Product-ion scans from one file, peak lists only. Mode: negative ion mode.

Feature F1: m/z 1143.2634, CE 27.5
93.035 [28] 137.025 [37] 145.030 [3] 173.025 [10] 189.019 [5] 269.046 [5] 291.067 [10] 319.061 [100] 439.104 [61] 559.146 [7] 697.177 [27]

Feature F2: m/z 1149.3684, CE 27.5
111.009 [8] 119.050 [4] 139.004 [10] 151.004 [3] 285.041 [100] 461.073 [44]

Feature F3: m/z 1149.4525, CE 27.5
151.029 [79] 318.107 [100] 554.919 [97] 602.193 [87]

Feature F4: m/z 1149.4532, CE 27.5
96.960 [22] 183.012 [13] 197.028 [25] 311.169 [100] 592.213 [39] 985.826 [16]

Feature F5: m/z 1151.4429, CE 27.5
88.018 [9] 115.137 [14] 203.947 [12] 330.886 [11] 368.774 [11] 491.293 [10] 593.207 [100] 663.672 [11] 1036.343 [11]

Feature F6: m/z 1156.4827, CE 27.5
119.050 [100] 121.030 [43] 122.025 [49] 283.027 [27] 285.040 [37] 296.291 [30] 730.905 [34] 1035.480 [61]

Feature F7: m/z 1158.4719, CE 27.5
119.049 [10] 122.025 [100] 163.981 [9] 311.873 [9] 385.023 [9] 539.650 [10] 557.228 [16] 638.822 [9] 653.822 [9] 654.573 [11] 738.270 [13] 1010.319 [11] 1027.316 [12] 1045.591 [12] 1090.551 [11]

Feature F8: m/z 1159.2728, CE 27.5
113.025 [3] 173.061 [4] 183.045 [3] 185.061 [3] 201.056 [4] 211.040 [10] 213.056 [5] 214.028 [3] 227.035 [4] 229.051 [5] 239.035 [7] 242.022 [12] 255.030 [3] 256.038 [3] 257.046 [89] 283.025 [3] 385.072 [41] 387.050 [5] 403.082 [19] 729.204 [12] 1159.274 [100]

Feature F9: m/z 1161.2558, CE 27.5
117.035 [4] 226.027 [11] 254.022 [4] 269.046 [13] 297.040 [100] 312.064 [16] 327.087 [84] 407.044 [74]

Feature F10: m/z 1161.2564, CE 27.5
117.034 [4] 226.027 [11] 254.022 [5] 269.046 [15] 297.040 [100] 301.036 [5] 312.064 [16] 327.087 [85] 407.044 [84]

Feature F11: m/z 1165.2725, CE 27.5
110.001 [9] 135.045 [3] 137.996 [4] 139.004 [5] 153.020 [3] 165.991 [13] 300.028 [55] 315.051 [85] 395.008 [100]

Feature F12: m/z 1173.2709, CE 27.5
91.019 [7] 108.022 [6] 123.045 [14] 145.030 [4] 152.012 [6] 167.035 [31] 173.025 [10] 189.020 [5] 291.067 [9] 319.061 [100] 439.104 [64] 559.146 [7] 727.189 [29]

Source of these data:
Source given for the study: Scutellaria barbata
Instrument: Q Exactive
Data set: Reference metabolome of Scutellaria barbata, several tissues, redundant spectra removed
